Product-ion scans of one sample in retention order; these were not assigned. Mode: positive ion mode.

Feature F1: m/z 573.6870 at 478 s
93.079; 82 | 173.076; 86 | 292.236; 64 | 307.116; 79 | 314.200; 73 | 321.255; 88 | 340.167; 70 | 459.877; 64 | 485.336; 61 | 485.941; 55 | 499.389; 100 | 505.102; 61 | 508.286; 38 | 517.429; 66 | 557.378; 80 | 569.303; 66 | 571.470; 57

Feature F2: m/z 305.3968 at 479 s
184.899; 77 | 201.088; 38 | 245.026; 100 | 246.146; 82 | 265.093; 77 | 303.100; 64 | 303.143; 80

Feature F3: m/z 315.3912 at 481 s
135.001; 75 | 185.888; 57 | 187.056; 51 | 227.180; 81 | 284.744; 53 | 290.209; 100 | 313.213; 68

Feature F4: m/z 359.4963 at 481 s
89.980; 11 | 97.103; 13 | 109.099; 12 | 120.958; 11 | 123.117; 10 | 124.858; 4 | 127.145; 8 | 151.141; 10 | 157.940; 9 | 158.960; 7 | 185.121; 8 | 185.199; 10 | 208.210; 7 | 226.949; 10 | 249.251; 9 | 267.267; 100 | 267.985; 4 | 268.266; 32 | 285.275; 18 | 286.287; 5 | 301.175; 10 | 309.863; 4 | 321.251; 6 | 325.028; 7 | 341.301; 65 | 341.343; 7 | 342.306; 27 | 357.239; 5

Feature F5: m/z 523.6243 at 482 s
162.931; 19 | 178.973; 56 | 230.053; 7 | 270.315; 59 | 295.036; 34 | 298.350; 36 | 319.975; 36 | 372.195; 36 | 381.293; 100 | 408.213; 19 | 412.050; 53 | 433.238; 31 | 436.229; 43 | 456.087; 7 | 464.214; 53 | 481.281; 57 | 483.236; 70 | 485.222; 41 | 491.735; 53 | 521.350; 40

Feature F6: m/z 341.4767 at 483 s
135.004; 100 | 265.282; 84 | 270.970; 65 | 295.142; 39 | 339.173; 58 | 339.283; 44

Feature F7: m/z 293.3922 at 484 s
108.031; 32 | 140.107; 41 | 158.960; 58 | 159.874; 32 | 160.133; 100 | 161.140; 40 | 180.817; 4 | 184.883; 21 | 223.090; 33 | 234.106; 32 | 273.219; 41 | 278.042; 31

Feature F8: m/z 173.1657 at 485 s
135.001; 74 | 139.862; 100 | 139.989; 94 | 145.073; 75 | 154.996; 45 | 162.799; 34 | 171.063; 75

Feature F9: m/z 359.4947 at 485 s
111.120; 12 | 116.112; 13 | 122.061; 12 | 123.114; 12 | 133.119; 8 | 158.962; 14 | 167.174; 3 | 213.076; 10 | 226.236; 7 | 240.065; 10 | 247.919; 11 | 262.160; 8 | 267.266; 17 | 268.278; 11 | 268.747; 5 | 268.914; 4 | 285.273; 9 | 288.132; 7 | 290.185; 6 | 299.193; 7 | 319.218; 3 | 341.301; 100 | 342.301; 18 | 343.300; 12

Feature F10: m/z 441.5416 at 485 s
123.114; 31 | 148.985; 4 | 244.117; 33 | 288.916; 36 | 297.790; 23 | 302.946; 36 | 316.001; 24 | 323.219; 39 | 341.357; 32 | 379.352; 4 | 381.295; 100 | 382.325; 28 | 388.030; 28 | 401.284; 41 | 425.380; 18

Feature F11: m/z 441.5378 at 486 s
136.946; 33 | 253.872; 60 | 276.233; 28 | 294.895; 15 | 374.217; 64 | 381.304; 100 | 383.314; 33 | 388.332; 43 | 439.319; 38 | 439.389; 37

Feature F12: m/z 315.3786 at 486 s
113.938; 100 | 135.004; 100 | 257.072; 30 | 263.021; 74 | 272.052; 40 | 272.265; 89 | 280.019; 58 | 290.063; 58 | 306.231; 28 | 313.129; 16 | 313.167; 32 | 313.213; 75 | 313.375; 40

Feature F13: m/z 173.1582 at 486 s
83.877; 60 | 97.910; 13 | 112.133; 47 | 130.965; 63 | 132.887; 49 | 146.096; 71 | 152.989; 53 | 154.964; 66 | 156.065; 57 | 158.847; 100

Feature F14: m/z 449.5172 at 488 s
156.949; 25 | 183.064; 25 | 187.168; 21 | 226.946; 22 | 312.985; 19 | 314.994; 25 | 365.120; 18 | 380.654; 18 | 381.294; 100 | 382.306; 20 | 385.237; 18 | 406.058; 21 | 416.773; 25 | 416.867; 5 | 446.778; 21 | 447.123; 25 | 447.157; 31 | 447.241; 29 | 447.287; 24

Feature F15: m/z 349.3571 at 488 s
188.124; 100 | 268.999; 27 | 307.245; 45 | 323.230; 90 | 347.120; 59

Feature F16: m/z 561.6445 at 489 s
134.999; 25 | 158.960; 32 | 201.074; 32 | 206.077; 29 | 227.114; 32 | 269.916; 24 | 321.258; 27 | 415.162; 27 | 423.904; 24 | 423.949; 41 | 433.913; 18 | 443.256; 32 | 448.377; 35 | 474.942; 26 | 491.936; 22 | 494.997; 22 | 539.920; 29 | 551.512; 34 | 559.174; 22 | 559.240; 29 | 559.283; 17 | 559.346; 44 | 559.382; 100 | 559.673; 18 | 559.918; 36

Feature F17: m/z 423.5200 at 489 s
109.101; 61 | 208.911; 12 | 253.112; 73 | 271.980; 67 | 287.966; 92 | 339.129; 73 | 353.387; 25 | 381.291; 55 | 385.252; 100 | 385.670; 29 | 385.764; 35 | 399.310; 29

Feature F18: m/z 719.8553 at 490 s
158.962; 47 | 226.947; 96 | 270.980; 39 | 282.887; 68 | 318.873; 59 | 361.037; 57 | 362.922; 34 | 363.927; 31 | 382.987; 62 | 386.245; 46 | 406.944; 62 | 436.911; 36 | 442.678; 41 | 450.977; 100 | 498.901; 63 | 512.972; 47 | 518.797; 38 | 584.915; 42 | 588.907; 35 | 591.144; 35 | 608.876; 43 | 631.446; 66 | 636.240; 68 | 640.836; 47 | 648.226; 82 | 661.117; 46 | 661.455; 51 | 671.353; 39 | 675.381; 55 | 675.479; 51 | 681.294; 65 | 686.404; 53 | 691.224; 30 | 712.186; 35 | 716.499; 39 | 717.469; 63

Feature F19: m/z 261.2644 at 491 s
109.105; 69 | 125.101; 48 | 135.001; 52 | 199.132; 98 | 217.153; 78 | 258.084; 64 | 259.072; 100 | 259.111; 62 | 259.153; 74

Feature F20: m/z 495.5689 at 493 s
142.941; 37 | 168.104; 65 | 182.230; 47 | 183.061; 54 | 220.940; 18 | 226.949; 58 | 289.095; 54 | 351.691; 59 | 356.901; 42 | 361.945; 64 | 362.919; 67 | 409.799; 44 | 427.859; 40 | 430.922; 22 | 453.329; 100 | 458.956; 54 | 476.856; 21 | 479.376; 37 | 492.340; 41 | 493.171; 46 | 493.255; 35 | 493.308; 49 | 493.350; 88

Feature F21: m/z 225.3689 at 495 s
91.961; 76 | 100.042; 53 | 128.971; 69 | 138.960; 49 | 156.081; 78 | 156.952; 62 | 158.958; 60 | 158.983; 55 | 171.089; 49 | 183.961; 47 | 201.967; 100 | 212.125; 80 | 213.774; 31

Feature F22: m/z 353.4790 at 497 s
111.063; 26 | 125.132; 30 | 129.066; 27 | 150.972; 19 | 152.959; 18 | 160.136; 29 | 163.116; 22 | 170.208; 36 | 194.168; 28 | 202.858; 25 | 202.989; 22 | 213.151; 26 | 214.956; 21 | 216.919; 23 | 218.172; 32 | 241.216; 24 | 255.259; 27 | 264.850; 29 | 287.072; 18 | 289.250; 23 | 295.281; 48 | 296.277; 21 | 311.269; 25 | 313.295; 46 | 314.302; 19 | 322.246; 21 | 331.300; 100 | 332.289; 18 | 333.303; 21 | 338.345; 31 | 338.854; 20 | 351.135; 21 | 351.176; 48 | 351.214; 17 | 351.244; 21 | 351.268; 22

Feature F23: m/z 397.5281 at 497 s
201.173; 95 | 221.899; 43 | 226.182; 30 | 226.946; 100 | 234.925; 61 | 240.098; 93 | 242.088; 14 | 270.996; 75 | 314.168; 57 | 315.008; 93 | 337.233; 61 | 360.299; 11 | 362.682; 75 | 374.210; 57 | 374.305; 39 | 394.445; 59 | 395.208; 66 | 395.307; 57

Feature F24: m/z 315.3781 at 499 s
175.034; 53 | 185.069; 60 | 214.039; 84 | 242.017; 90 | 245.865; 66 | 264.077; 100 | 301.058; 53 | 302.163; 45 | 312.021; 29 | 313.201; 52

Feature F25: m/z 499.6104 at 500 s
169.083; 34 | 171.079; 22 | 184.885; 34 | 224.012; 23 | 226.948; 100 | 232.944; 31 | 276.167; 65 | 296.893; 28 | 316.012; 18 | 320.859; 23 | 349.099; 25 | 362.926; 64 | 380.029; 17 | 388.850; 31 | 394.213; 18 | 419.363; 27 | 423.679; 28 | 430.918; 25 | 455.102; 22 | 457.410; 38 | 477.952; 45 | 493.325; 13 | 497.590; 16

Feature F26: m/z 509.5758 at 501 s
155.964; 65 | 182.082; 31 | 184.885; 35 | 303.937; 49 | 336.803; 38 | 347.109; 22 | 353.314; 60 | 360.795; 50 | 372.964; 49 | 418.811; 47 | 423.192; 45 | 440.955; 35 | 442.938; 35 | 447.249; 44 | 466.017; 44 | 469.261; 40 | 493.268; 47 | 507.283; 33 | 507.323; 100 | 507.798; 59 | 507.995; 79

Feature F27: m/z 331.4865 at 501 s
113.128; 45 | 128.155; 98 | 158.967; 60 | 161.082; 100 | 206.171; 84 | 245.148; 55 | 271.888; 82 | 289.149; 58 | 329.084; 73 | 329.236; 45

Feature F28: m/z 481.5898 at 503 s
132.988; 62 | 150.116; 49 | 217.101; 51 | 224.108; 75 | 260.947; 71 | 265.960; 49 | 345.133; 46 | 368.142; 52 | 369.235; 59 | 381.326; 65 | 384.671; 41 | 419.223; 27 | 437.249; 24 | 450.217; 65 | 456.849; 68 | 465.824; 54 | 468.051; 100 | 478.949; 40 | 479.015; 37

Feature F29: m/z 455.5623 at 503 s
98.058; 13 | 142.924; 98 | 150.052; 84 | 252.878; 53 | 353.302; 64 | 387.247; 80 | 389.895; 100 | 398.015; 71 | 413.178; 73 | 415.248; 67 | 423.016; 100 | 435.233; 96 | 447.246; 20 | 449.323; 38 | 453.127; 96 | 453.254; 87 | 453.504; 47

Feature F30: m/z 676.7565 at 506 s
135.000; 12 | 158.963; 15 | 200.962; 12 | 270.975; 25 | 307.891; 13 | 327.300; 13 | 341.265; 16 | 362.930; 15 | 364.934; 13 | 365.128; 11 | 367.203; 13 | 394.952; 15 | 406.944; 11 | 469.930; 12 | 502.053; 21 | 531.676; 11 | 542.925; 12 | 542.962; 17 | 544.925; 13 | 546.347; 13 | 582.761; 11 | 620.415; 17 | 621.262; 10 | 639.452; 10 | 641.405; 18 | 642.421; 100 | 642.476; 11 | 642.864; 20 | 642.926; 94 | 643.428; 81 | 643.910; 18 | 643.969; 15 | 644.914; 11 | 653.923; 12 | 654.412; 14 | 672.927; 15

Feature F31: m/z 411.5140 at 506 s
184.885; 60 | 211.236; 54 | 243.285; 41 | 262.989; 29 | 284.288; 57 | 290.033; 9 | 297.900; 51 | 341.229; 39 | 343.917; 43 | 345.942; 70 | 353.264; 54 | 358.787; 100 | 361.695; 69 | 364.444; 33 | 364.934; 56 | 366.372; 33 | 400.786; 59 | 408.463; 77 | 409.240; 50

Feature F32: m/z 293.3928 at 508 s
102.091; 25 | 115.126; 22 | 127.073; 32 | 142.124; 31 | 158.961; 26 | 160.135; 100 | 161.130; 24 | 214.073; 32 | 226.925; 23 | 226.951; 40 | 227.951; 24 | 273.208; 22 | 274.217; 23 | 291.118; 19 | 291.145; 38 | 291.227; 20

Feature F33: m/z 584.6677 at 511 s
126.099; 12 | 135.001; 14 | 136.009; 12 | 179.029; 22 | 199.171; 14 | 202.989; 19 | 225.103; 12 | 226.943; 18 | 235.059; 15 | 297.316; 12 | 333.120; 16 | 362.921; 15 | 364.895; 13 | 385.213; 14 | 429.176; 16 | 430.921; 10 | 438.922; 18 | 445.953; 13 | 474.950; 22 | 501.356; 14 | 515.890; 12 | 518.955; 11 | 532.358; 15 | 554.372; 100 | 554.502; 17 | 554.862; 32 | 555.385; 18 | 555.857; 13 | 563.530; 12 | 581.464; 11 | 582.030; 17 | 582.328; 18 | 582.440; 32 | 582.962; 18

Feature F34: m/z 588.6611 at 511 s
128.949; 10 | 135.006; 16 | 228.965; 11 | 267.268; 12 | 270.973; 10 | 294.209; 14 | 310.329; 15 | 330.967; 12 | 388.850; 11 | 391.365; 11 | 406.940; 10 | 452.000; 10 | 456.112; 17 | 456.848; 17 | 465.509; 12 | 518.956; 10 | 525.285; 11 | 532.850; 10 | 551.110; 10 | 554.369; 100 | 554.871; 99 | 555.165; 10 | 555.243; 18 | 555.367; 67 | 555.885; 30 | 556.157; 11 | 557.862; 16 | 567.704; 14 | 585.353; 18 | 585.858; 10 | 586.376; 12 | 586.952; 18

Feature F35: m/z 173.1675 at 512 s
129.840; 100 | 129.895; 15 | 154.969; 68 | 158.115; 32 | 161.125; 79 | 167.867; 74 | 171.133; 64

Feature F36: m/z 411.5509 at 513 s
103.960; 8 | 142.005; 53 | 203.099; 76 | 243.844; 63 | 296.894; 93 | 338.689; 36 | 341.052; 73 | 341.111; 66 | 341.247; 47 | 350.140; 63 | 363.172; 58 | 371.175; 63 | 377.214; 100 | 405.669; 73 | 407.056; 88 | 409.247; 61

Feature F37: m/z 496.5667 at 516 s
90.977; 18 | 145.083; 22 | 158.960; 33 | 189.993; 20 | 226.948; 48 | 227.957; 14 | 252.869; 18 | 294.933; 25 | 362.923; 100 | 366.026; 17 | 366.650; 17 | 373.211; 49 | 381.221; 15 | 399.294; 27 | 411.150; 17 | 412.341; 13 | 429.016; 18 | 430.911; 25 | 431.929; 17 | 432.253; 21 | 448.285; 17 | 448.824; 14 | 452.914; 17 | 453.372; 15 | 453.787; 14 | 466.318; 19 | 466.806; 14 | 466.842; 21 | 488.375; 21 | 493.277; 16 | 493.316; 18 | 494.811; 20

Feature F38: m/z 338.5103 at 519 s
109.039; 40 | 128.107; 72 | 132.986; 45 | 135.004; 100 | 158.963; 52 | 184.885; 55 | 203.985; 36 | 228.087; 18 | 269.949; 35 | 270.975; 48 | 310.140; 47 | 326.328; 34

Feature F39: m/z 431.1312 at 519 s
158.968; 12 | 159.970; 11 | 188.103; 14 | 226.951; 100 | 227.952; 16 | 228.956; 7 | 294.937; 16 | 327.336; 12 | 389.368; 9 | 393.305; 17 | 415.191; 12 | 428.305; 15 | 428.439; 16 | 429.181; 9 | 429.267; 12 | 429.315; 20

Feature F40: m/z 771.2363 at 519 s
158.958; 28 | 165.125; 24 | 207.960; 30 | 226.947; 64 | 228.953; 32 | 258.807; 23 | 270.974; 32 | 296.908; 28 | 315.005; 26 | 362.933; 23 | 381.303; 25 | 394.901; 34 | 413.267; 100 | 430.914; 23 | 481.347; 24 | 498.900; 24 | 502.400; 26 | 509.975; 27 | 518.259; 31 | 539.255; 27 | 553.262; 23 | 634.889; 32 | 635.854; 25 | 641.280; 27 | 678.912; 34 | 679.841; 25 | 702.848; 26 | 705.501; 48 | 707.521; 24 | 716.787; 30 | 722.675; 28 | 737.984; 25 | 758.323; 40 | 767.336; 24 | 768.075; 26 | 768.599; 24

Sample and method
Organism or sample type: Homo sapiens
MS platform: maXis
Material: skin swab
Clinical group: healthy
Method: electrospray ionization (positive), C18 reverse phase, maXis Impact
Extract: ethanol-water (1:1)
Dataset: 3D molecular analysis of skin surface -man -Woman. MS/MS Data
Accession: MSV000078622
